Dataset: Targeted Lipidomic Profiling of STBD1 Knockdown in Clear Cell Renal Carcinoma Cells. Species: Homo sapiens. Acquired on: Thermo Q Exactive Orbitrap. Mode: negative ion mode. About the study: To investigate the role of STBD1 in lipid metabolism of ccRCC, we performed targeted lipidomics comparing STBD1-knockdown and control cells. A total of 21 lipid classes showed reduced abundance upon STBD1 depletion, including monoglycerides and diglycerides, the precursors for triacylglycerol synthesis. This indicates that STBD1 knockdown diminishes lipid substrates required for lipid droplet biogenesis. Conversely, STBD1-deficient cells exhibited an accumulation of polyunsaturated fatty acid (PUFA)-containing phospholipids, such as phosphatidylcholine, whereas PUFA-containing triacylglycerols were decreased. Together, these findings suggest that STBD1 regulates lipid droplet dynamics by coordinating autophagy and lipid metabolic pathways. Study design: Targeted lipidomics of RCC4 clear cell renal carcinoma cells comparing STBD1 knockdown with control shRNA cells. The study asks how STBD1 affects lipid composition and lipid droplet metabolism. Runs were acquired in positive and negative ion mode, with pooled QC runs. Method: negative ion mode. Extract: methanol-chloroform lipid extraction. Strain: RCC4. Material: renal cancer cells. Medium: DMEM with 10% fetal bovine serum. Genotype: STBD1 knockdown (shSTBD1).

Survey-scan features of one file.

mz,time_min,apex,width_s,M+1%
782.4983,7.35,1.9e4,12,-
927.5224,7.38,6.5e4,11,62
895.5368,7.38,4.2e4,13,-
995.5094,7.38,3.6e4,16,50
979.4943,7.38,1.9e4,13,-
575.8640,7.38,1.4e4,10,-
648.8529,7.41,1.3e4,10,-
660.4612,7.43,3.1e4,8,-
714.8440,7.43,2.0e4,67,-
300.9023,7.43,1.8e4,31,-
373.2234,7.43,1.7e4,20,-
644.8523,7.43,1.3e4,15,-
498.9146,7.43,1.3e4,28,-
900.4758,7.43,1.2e4,8,-
769.5031,7.46,6.1e4,10,35
869.5287,7.46,5.1e4,15,55
900.5764,7.46,3.4e4,15,44
937.5173,7.46,2.4e4,16,89
815.5533,7.46,1.5e4,13,-
204.9399,7.46,1.5e4,18,-
210.0771,7.46,1.3e4,11,-
758.4983,7.49,6.7e4,18,25
892.6007,7.49,6.3e4,7,45
1019.5092,7.49,6.0e4,8,61
810.5359,7.49,5.8e4,7,46
983.6189,7.49,5.4e4,8,48
890.5234,7.49,2.6e4,16,-
748.5697,7.49,2.5e4,21,-
673.5293,7.49,2.4e4,10,-
225.1494,7.49,2.3e4,21,-
710.4764,7.49,2.2e4,8,-
791.5097,7.49,1.7e4,8,-
255.1239,7.49,1.4e4,25,-
355.1583,7.49,1.4e4,26,-
457.3173,7.49,1.3e4,60,-
239.1650,7.49,1.3e4,59,-
951.5224,7.51,1.3e5,8,38
964.5366,7.51,1.2e5,8,60
745.5035,7.51,9.1e4,16,-
1032.5256,7.51,6.3e4,8,74
954.5064,7.51,3.9e4,8,-
1087.4968,7.51,3.4e4,10,-
1271.7496,7.51,2.9e4,8,-
957.5062,7.51,2.6e4,18,77
1090.4794,7.51,2.0e4,8,-
859.4966,7.51,1.5e4,8,-
634.8892,7.51,1.4e4,18,-
298.8874,7.51,1.3e4,23,-
386.8623,7.51,1.3e4,26,-
708.8279,7.51,1.2e4,18,-
435.8943,7.51,1.2e4,8,-
207.1385,7.51,1.2e4,23,-
721.5031,7.54,1.2e5,10,-
827.5567,7.54,1.2e5,8,-
1100.5116,7.54,3.6e4,6,53
1025.4929,7.54,1.9e4,8,-
241.1080,7.54,1.7e4,33,-
537.9011,7.54,1.4e4,20,-
795.5188,7.57,9.4e4,8,52
889.5210,7.57,3.4e4,15,-
226.9625,7.57,2.0e4,34,-
1225.7420,7.60,4.3e4,8,-
804.5024,7.60,2.2e4,6,-
367.9069,7.60,2.1e4,49,-
820.5148,7.60,2.1e4,10,-
806.4954,7.60,2.0e4,6,-
240.9284,7.60,1.7e4,67,-
736.5168,7.62,1.4e5,11,47
784.5136,7.62,8.1e4,31,43
686.4770,7.62,4.0e4,15,52
424.3800,7.62,3.5e4,6,-
217.8652,7.62,2.2e4,59,-
272.2314,7.62,1.8e4,36,-
205.8393,7.62,1.7e4,65,-
931.4962,7.62,1.3e4,13,-
815.5057,7.65,1.1e5,8,70
960.5199,7.65,9.6e4,10,50
547.5078,7.65,7.4e4,7,51
1021.5248,7.65,7.4e4,8,51
537.4789,7.65,6.4e4,7,-
1028.5067,7.65,5.4e4,15,65
862.5587,7.65,3.9e4,8,-
598.5053,7.65,3.6e4,7,-
939.5228,7.65,3.6e4,7,-
882.5036,7.65,3.3e4,10,-
814.5163,7.65,3.1e4,10,-
1096.4959,7.65,3.0e4,10,-
935.5652,7.65,2.7e4,7,48
950.4911,7.65,2.5e4,8,-
1018.4775,7.65,2.0e4,7,-
257.8192,7.65,1.9e4,51,-
1157.4993,7.65,1.6e4,8,-
299.9606,7.65,1.2e4,21,-
953.5371,7.68,1.6e5,10,49
883.4933,7.68,5.0e4,21,-
1089.5122,7.68,4.3e4,10,-
759.5673,7.68,3.7e4,6,-
915.5244,7.68,2.3e4,13,-
877.5795,7.68,1.7e4,11,-
771.5169,7.71,1.0e5,18,-
821.5681,7.71,9.8e4,6,40
1450.8059,7.71,3.8e4,6,115
1054.5222,7.71,3.5e4,8,-
763.5626,7.71,3.1e4,8,-
207.8363,7.71,2.1e4,65,-
1191.7682,7.71,1.9e4,10,-
708.5188,7.73,1.5e5,8,36
1109.6956,7.73,8.7e4,8,57
920.5534,7.73,3.0e4,6,-
230.9555,7.73,2.2e4,15,-
402.8854,7.73,1.4e4,29,-
918.5479,7.76,1.3e5,10,-
986.5346,7.76,8.0e4,10,43
868.5326,7.76,7.9e4,20,-
870.5609,7.76,5.6e4,6,-
1045.4840,7.76,3.6e4,8,-
299.2227,7.76,2.0e4,15,-
257.2122,7.76,2.0e4,15,-
220.8771,7.76,1.4e4,70,-
909.5099,7.79,9.6e4,19,53
977.4957,7.79,7.4e4,10,59
1207.7671,7.79,4.1e4,5,-
936.5196,7.79,3.9e4,29,-
840.5318,7.79,2.4e4,8,-
1022.6628,7.81,1.1e5,6,-
823.5497,7.81,8.9e4,8,-
1247.7239,7.81,6.6e4,6,-
830.5195,7.81,3.2e4,10,-
225.1129,7.81,2.5e4,21,-
267.1968,7.81,2.3e4,16,-
746.4999,7.84,4.0e4,10,-
255.8221,7.84,2.3e4,34,-
1006.4783,7.87,4.8e4,8,-
764.5310,7.87,3.9e4,18,-
295.2280,7.87,3.6e4,18,-
339.2331,7.87,3.5e4,32,-
210.9491,7.87,2.9e4,28,-
421.2264,7.87,2.9e4,8,-
221.0244,7.87,2.3e4,32,-
866.4917,7.90,1.5e5,10,56
870.5042,7.90,1.1e5,10,55
938.4914,7.90,1.0e5,8,55
491.3417,7.90,1.0e5,7,-
1505.0847,7.90,9.0e4,6,-
844.5235,7.90,8.7e4,8,66
807.5280,7.90,8.7e4,10,-
934.4792,7.90,8.5e4,11,-
839.4645,7.90,8.4e4,8,-
840.4699,7.90,7.8e4,8,-
1410.2625,7.90,7.6e4,11,-
907.4517,7.90,7.5e4,8,-
772.5166,7.90,6.1e4,18,-
922.5124,7.90,5.7e4,8,-
975.4377,7.90,5.3e4,6,-
860.5010,7.90,5.2e4,10,-
766.5403,7.90,5.0e4,5,-
1148.4711,7.90,4.4e4,11,-
849.5650,7.90,4.0e4,10,-
734.5339,7.90,3.9e4,18,-
233.1544,7.90,3.8e4,14,-
238.8913,7.90,2.7e4,55,-
378.1539,7.90,2.7e4,19,-
1142.4552,7.90,2.5e4,8,-
233.1029,7.90,2.2e4,44,-
204.9399,7.90,2.0e4,16,-
499.3639,7.90,1.9e4,18,-
1080.4827,7.92,1.5e5,10,-
752.5445,7.92,1.4e5,8,-
798.5363,7.92,7.5e4,11,-
219.8450,7.92,6.4e4,86,-
299.2592,7.92,4.9e4,18,-
213.1492,7.92,2.6e4,26,-
915.5991,7.95,1.0e5,8,-
1045.5258,7.95,1.0e5,6,-
215.8681,7.95,4.3e4,13,-
894.5482,7.98,6.0e4,15,-
856.5309,7.98,3.7e4,10,-
269.1549,7.98,2.3e4,36,-
898.4830,8.00,1.1e5,7,-
221.8421,8.00,4.5e4,80,-
265.8509,8.00,2.5e4,10,-
680.4880,8.03,6.4e4,10,-
1107.4846,8.03,5.2e4,6,-
229.8739,8.03,4.8e4,87,-
943.5038,8.03,3.9e4,13,-
971.5099,8.06,1.2e5,8,66
893.4931,8.06,8.7e4,10,54
1039.4972,8.06,7.6e4,10,-
712.4923,8.06,7.3e4,21,-
986.5338,8.06,6.5e4,6,-
875.5126,8.06,5.4e4,11,-
312.2052,8.06,4.3e4,21,-
201.1491,8.06,2.8e4,21,-
1042.5901,8.08,1.6e5,7,-
1019.5155,8.08,1.4e5,7,54
873.5132,8.08,1.2e5,7,-
256.9550,8.08,1.1e5,53,-
247.1185,8.08,6.1e4,8,-
201.0764,8.08,4.7e4,21,-
764.5559,8.11,1.2e5,8,-
